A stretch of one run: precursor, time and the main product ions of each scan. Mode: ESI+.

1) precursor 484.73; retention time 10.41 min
No., m/z, Height
1, 73.14, 45
2, 123.20, 24
3, 145.23, 100
4, 329.50, 24
5, 339.50, 24
6, 357.52, 35
7, 371.55, 25
8, 375.55, 32
9, 385.55, 26
10, 389.54, 25
11, 389.58, 32
12, 403.57, 31
13, 417.60, 61
14, 421.64, 23
15, 431.67, 18
16, 435.60, 29
17, 435.63, 71
18, 449.66, 50
19, 449.70, 19
20, 450.67, 19
21, 467.69, 39
22, 467.73, 22

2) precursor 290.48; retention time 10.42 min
No., m/z, Height
1, 67.12, 5
2, 83.13, 4
3, 109.21, 8
4, 111.15, 28
5, 111.19, 7
6, 121.22, 5
7, 135.25, 8
8, 145.24, 6
9, 153.28, 21
10, 163.27, 31
11, 173.27, 7
12, 181.30, 45
13, 191.30, 51
14, 209.32, 21
15, 227.35, 100
16, 241.38, 52

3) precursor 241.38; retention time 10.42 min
No., m/z, Height
1, 55.07, 20
2, 67.12, 27
3, 83.13, 43
4, 93.16, 23
5, 107.19, 16
6, 109.21, 17
7, 111.15, 100
8, 111.19, 29
9, 115.15, 11
10, 121.22, 19
11, 135.25, 37
12, 145.25, 22
13, 153.28, 82
14, 163.27, 77
15, 181.30, 94
16, 191.30, 66
17, 209.32, 43
18, 227.35, 48

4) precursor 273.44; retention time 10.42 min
No., m/z, Height
1, 67.12, 15
2, 83.13, 15
3, 109.21, 16
4, 111.15, 72
5, 111.19, 19
6, 115.15, 7
7, 121.22, 15
8, 135.25, 24
9, 145.24, 16
10, 153.28, 53
11, 163.27, 64
12, 173.27, 14
13, 181.30, 90
14, 191.30, 91
15, 209.32, 63
16, 227.35, 100
17, 241.38, 15

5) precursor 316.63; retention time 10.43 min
No., m/z, Height
1, 70.13, 4
2, 71.16, 7
3, 85.19, 4
4, 88.16, 10
5, 106.19, 27
6, 316.63, 100

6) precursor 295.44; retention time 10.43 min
No., m/z, Height
1, 119.20, 5
2, 121.22, 5
3, 123.20, 6
4, 137.23, 8
5, 175.29, 5
6, 179.28, 5
7, 203.31, 6
8, 217.37, 10
9, 235.37, 6
10, 235.40, 21
11, 245.36, 6
12, 245.40, 7
13, 263.39, 6
14, 263.43, 36
15, 295.44, 100
16, 295.48, 6

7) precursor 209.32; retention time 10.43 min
No., m/z, Height
1, 55.07, 5
2, 67.12, 5
3, 81.11, 1
4, 81.15, 5
5, 83.13, 10
6, 85.04, 1
7, 93.16, 6
8, 111.15, 15
9, 111.19, 5
10, 127.10, 1
11, 135.25, 4
12, 145.24, 4
13, 146.84, 1
14, 149.24, 5
15, 153.28, 4
16, 163.27, 8
17, 181.30, 4
18, 191.30, 9
19, 194.32, 12
20, 209.32, 13
21, 209.36, 100

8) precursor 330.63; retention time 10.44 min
No., m/z, Height
1, 87.13, 57
2, 88.16, 8
3, 102.19, 6
4, 137.20, 3
5, 137.23, 4
6, 217.37, 3
7, 235.40, 7
8, 244.51, 4
9, 245.40, 4
10, 263.42, 24
11, 264.43, 5
12, 270.55, 55
13, 271.55, 5
14, 281.45, 27
15, 282.46, 5
16, 330.63, 100

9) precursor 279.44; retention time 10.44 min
No., m/z, Height
1, 81.15, 10
2, 95.14, 10
3, 95.18, 15
4, 107.16, 10
5, 111.15, 10
6, 121.18, 23
7, 135.18, 14
8, 135.21, 10
9, 159.27, 15
10, 173.30, 14
11, 201.25, 12
12, 201.33, 49
13, 205.33, 14
14, 219.27, 38
15, 219.36, 30
16, 229.35, 10
17, 247.38, 90
18, 279.37, 100
19, 279.44, 43

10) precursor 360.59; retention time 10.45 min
No., m/z, Height
1, 81.15, 9
2, 85.15, 8
3, 93.16, 16
4, 111.15, 13
5, 115.15, 6
6, 173.30, 26
7, 187.33, 11
8, 197.33, 11
9, 215.36, 39
10, 233.38, 100
11, 234.39, 12
12, 243.38, 14
13, 247.41, 27
14, 261.41, 22
15, 279.44, 39
16, 293.47, 13
17, 311.49, 33
18, 360.70, 5

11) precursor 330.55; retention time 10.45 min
No., m/z, Height
1, 70.13, 2
2, 87.13, 50
3, 88.16, 7
4, 102.19, 4
5, 137.23, 3
6, 227.37, 2
7, 235.40, 5
8, 244.51, 4
9, 245.40, 4
10, 248.38, 3
11, 263.43, 21
12, 264.43, 2
13, 270.55, 50
14, 281.45, 21
15, 282.46, 3
16, 330.63, 100

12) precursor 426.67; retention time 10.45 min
No., m/z, Height
1, 299.46, 46
2, 317.45, 24
3, 317.49, 35
4, 327.48, 20
5, 331.48, 25
6, 345.51, 43
7, 349.51, 23
8, 349.55, 54
9, 359.54, 41
10, 377.53, 50
11, 377.57, 100
12, 378.57, 20
13, 391.56, 23
14, 391.60, 31
15, 409.59, 30
16, 409.63, 29

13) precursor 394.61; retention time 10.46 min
No., m/z, Height
1, 257.41, 24
2, 271.44, 21
3, 281.43, 16
4, 285.43, 17
5, 299.46, 30
6, 303.46, 19
7, 317.45, 18
8, 317.49, 35
9, 327.48, 23
10, 331.48, 16
11, 331.52, 21
12, 345.51, 100
13, 359.54, 38
14, 363.54, 26
15, 377.57, 59
16, 394.62, 17
17, 394.74, 11

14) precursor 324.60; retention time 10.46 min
No., m/z, Height
1, 59.11, 100
2, 115.23, 8
3, 117.21, 5
4, 173.33, 16
5, 307.49, 5
6, 307.55, 13

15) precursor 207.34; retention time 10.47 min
No., m/z, Height
1, 55.07, 5
2, 55.11, 14
3, 67.08, 3
4, 69.10, 4
5, 81.11, 26
6, 81.15, 20
7, 85.04, 26
8, 89.15, 15
9, 91.14, 14
10, 95.14, 28
11, 95.18, 25
12, 105.17, 30
13, 119.20, 31
14, 123.20, 17
15, 126.11, 5
16, 133.23, 26
17, 146.84, 4
18, 146.85, 7
19, 146.86, 4
20, 147.26, 25
21, 161.29, 55
22, 171.29, 17
23, 175.98, 4
24, 179.32, 34
25, 189.31, 45
26, 191.22, 4
27, 207.34, 100

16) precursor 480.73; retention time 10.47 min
No., m/z, Height
1, 173.54, 40
2, 353.53, 29
3, 367.55, 27
4, 371.55, 35
5, 385.55, 25
6, 385.58, 47
7, 399.58, 29
8, 403.57, 36
9, 403.61, 45
10, 413.57, 24
11, 413.61, 58
12, 417.64, 31
13, 431.60, 49
14, 431.63, 95
15, 445.63, 32
16, 445.66, 81
17, 445.70, 43
18, 446.67, 22
19, 449.62, 32
20, 449.66, 33
21, 463.66, 44
22, 463.69, 100
23, 463.73, 20
24, 464.66, 23
25, 464.70, 26
26, 480.74, 27
27, 480.77, 26

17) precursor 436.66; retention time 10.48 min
No., m/z, Height
1, 267.40, 24
2, 299.46, 28
3, 327.48, 43
4, 341.51, 34
5, 345.51, 27
6, 355.51, 33
7, 359.50, 24
8, 359.54, 43
9, 369.54, 31
10, 373.57, 35
11, 387.53, 25
12, 387.56, 71
13, 401.59, 49
14, 405.59, 30
15, 419.62, 100
16, 419.66, 32
17, 436.63, 25
18, 436.67, 49

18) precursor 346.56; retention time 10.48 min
No., m/z, Height
1, 95.14, 6
2, 163.27, 6
3, 205.33, 19
4, 219.36, 8
5, 223.35, 9
6, 237.38, 38
7, 238.39, 5
8, 247.38, 91
9, 248.38, 12
10, 265.41, 17
11, 279.44, 100
12, 280.44, 15
13, 297.46, 10
14, 311.49, 11

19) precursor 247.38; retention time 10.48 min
No., m/z, Height
1, 67.12, 18
2, 95.18, 18
3, 111.15, 18
4, 119.20, 18
5, 131.22, 20
6, 135.18, 51
7, 145.24, 18
8, 159.27, 31
9, 173.27, 17
10, 173.30, 17
11, 173.54, 23
12, 187.26, 16
13, 187.30, 44
14, 205.33, 20
15, 219.35, 28
16, 247.38, 100
17, 247.41, 35

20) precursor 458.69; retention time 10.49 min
No., m/z, Height
1, 149.24, 22
2, 163.24, 22
3, 229.35, 22
4, 270.55, 34
5, 317.45, 32
6, 331.48, 27
7, 349.51, 31
8, 363.54, 30
9, 367.54, 24
10, 377.53, 39
11, 381.57, 27
12, 391.56, 50
13, 391.60, 29
14, 409.59, 100
15, 417.60, 23
16, 423.62, 46
17, 423.66, 18
18, 441.65, 29
19, 458.80, 27
20, 458.84, 39

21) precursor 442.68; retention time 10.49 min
No., m/z, Height
1, 287.45, 32
2, 301.44, 28
3, 315.47, 47
4, 329.50, 28
5, 333.50, 35
6, 343.49, 31
7, 347.49, 29
8, 347.53, 44
9, 357.52, 33
10, 361.52, 42
11, 375.55, 72
12, 393.54, 50
13, 393.58, 100
14, 407.61, 64
15, 425.60, 26
16, 425.64, 58
17, 442.79, 19

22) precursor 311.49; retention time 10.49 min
No., m/z, Height
1, 91.14, 42
2, 95.14, 26
3, 95.18, 20
4, 109.21, 21
5, 135.18, 18
6, 163.27, 23
7, 205.33, 25
8, 209.32, 23
9, 215.36, 21
10, 219.35, 24
11, 233.38, 33
12, 237.38, 37
13, 247.38, 100
14, 251.41, 20
15, 261.41, 33
16, 279.44, 60
17, 311.47, 29

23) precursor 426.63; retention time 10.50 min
No., m/z, Height
1, 171.31, 100
2, 299.42, 37
3, 317.45, 70
4, 331.48, 38
5, 335.48, 36
6, 345.47, 50
7, 345.51, 52
8, 349.51, 61
9, 359.50, 36
10, 359.54, 38
11, 377.53, 99
12, 377.57, 75
13, 391.56, 58
14, 391.60, 54
15, 409.59, 78
16, 409.63, 33

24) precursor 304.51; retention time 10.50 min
No., m/z, Height
1, 81.15, 21
2, 95.18, 12
3, 99.18, 7
4, 125.18, 17
5, 133.23, 7
6, 135.25, 17
7, 149.28, 11
8, 159.27, 40
9, 177.30, 98
10, 179.32, 8
11, 205.33, 14
12, 209.36, 100
13, 223.35, 11
14, 237.38, 8
15, 255.41, 29
16, 287.47, 9

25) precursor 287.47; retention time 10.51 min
No., m/z, Height
1, 67.12, 11
2, 81.15, 32
3, 93.16, 13
4, 95.18, 17
5, 99.18, 7
6, 125.18, 18
7, 133.23, 11
8, 135.25, 23
9, 149.28, 12
10, 159.27, 47
11, 177.30, 100
12, 205.33, 13
13, 209.36, 56
14, 211.38, 10
15, 239.40, 23
16, 287.45, 8

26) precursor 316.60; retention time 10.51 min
No., m/z, Height
1, 70.13, 3
2, 71.16, 6
3, 74.13, 3
4, 85.19, 4
5, 88.16, 14
6, 106.19, 23
7, 134.21, 2
8, 173.54, 1
9, 256.52, 5
10, 316.60, 20
11, 316.63, 100

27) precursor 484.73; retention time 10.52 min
No., m/z, Height
1, 145.23, 52
2, 173.54, 27
3, 301.44, 27
4, 315.47, 27
5, 343.49, 28
6, 357.52, 38
7, 375.55, 50
8, 385.55, 41
9, 389.58, 41
10, 393.58, 28
11, 403.58, 40
12, 407.61, 33
13, 417.60, 47
14, 417.64, 31
15, 431.67, 20
16, 435.60, 41
17, 435.63, 100
18, 435.67, 27
19, 449.66, 53
20, 449.70, 28
21, 450.67, 19
22, 467.66, 21
23, 467.69, 58
24, 468.70, 18

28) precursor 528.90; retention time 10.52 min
No., m/z, Height
1, 73.14, 51
2, 87.13, 7
3, 117.21, 5
4, 145.23, 100
5, 146.23, 9
6, 203.33, 5
7, 461.67, 4
8, 479.67, 6
9, 479.70, 9
10, 493.73, 7
11, 511.85, 5
12, 528.90, 5

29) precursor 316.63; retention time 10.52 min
No., m/z, Height
1, 70.13, 4
2, 71.16, 6
3, 74.13, 3
4, 85.19, 3
5, 88.16, 15
6, 106.19, 25
7, 134.21, 2
8, 173.54, 1
9, 256.52, 4
10, 316.60, 16
11, 316.63, 100

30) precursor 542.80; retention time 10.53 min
No., m/z, Height
1, 73.14, 18
2, 101.16, 16
3, 109.17, 13
4, 121.22, 12
5, 123.20, 17
6, 131.20, 100
7, 135.21, 11
8, 145.23, 22
9, 149.24, 12
10, 165.25, 12
11, 173.54, 16
12, 173.55, 32
13, 191.30, 12
14, 203.31, 12
15, 415.59, 14
16, 461.64, 13
17, 461.67, 13
18, 475.67, 26
19, 475.70, 14
20, 493.70, 31
21, 493.73, 23
22, 494.70, 25
23, 507.73, 22
24, 507.76, 19
25, 508.73, 11
26, 525.76, 14
27, 526.76, 13
28, 542.89, 19

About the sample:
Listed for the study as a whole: Synechococcus, environmental samples
Mass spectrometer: Orbitrap ID-X
Run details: extract: PPL solid-phase extraction; method: Orbitrap ID-X, positive mode, MS2; material: marine dissolved organic matter
Project: DOM Interlab-LCMS 2021 - lab13
Tags: DOM, Interlab study
Accession: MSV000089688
